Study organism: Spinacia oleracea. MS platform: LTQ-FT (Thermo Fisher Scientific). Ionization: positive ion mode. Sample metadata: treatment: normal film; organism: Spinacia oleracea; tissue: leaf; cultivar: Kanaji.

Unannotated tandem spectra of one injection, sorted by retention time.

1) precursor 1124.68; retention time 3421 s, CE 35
1066.56   100, 1065.54   76, 1106.58   25, 1105.56   17, 995.56   9, 1038.59   6, 994.54   6, 1067.62   5

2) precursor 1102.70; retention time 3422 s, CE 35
666.29   100, 665.30   57, 1084.45   41, 1044.29   30, 648.27   26, 647.13   25, 486.35   16, 485.32   16, 608.27   12, 607.24   10, 1074.49   9, 1044.92   9, 892.37   8, 487.23   7, 633.16   6, 632.33   5, 874.21   5, 971.36   5, 619.53   5, 536.10   5, 745.44   4, 893.32   4, 989.60   4, 505.07   4

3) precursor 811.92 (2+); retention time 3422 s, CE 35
736.71   100, 737.45   78, 680.20   71, 680.93   39, 1165.54   26, 666.20   26, 722.78   21, 1222.64   18, 666.97   14, 1166.45   14, 1164.72   14, 788.27   13, 789.02   12, 723.62   12, 1066.47   12, 793.54   11, 728.03   8, 1223.65   7, 1065.38   6, 1221.67   5, 995.42   5, 794.53   5

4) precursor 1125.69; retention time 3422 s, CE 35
1067.59   100, 1107.59   31, 1066.72   19, 996.54   7, 1068.70   6, 1039.62   6
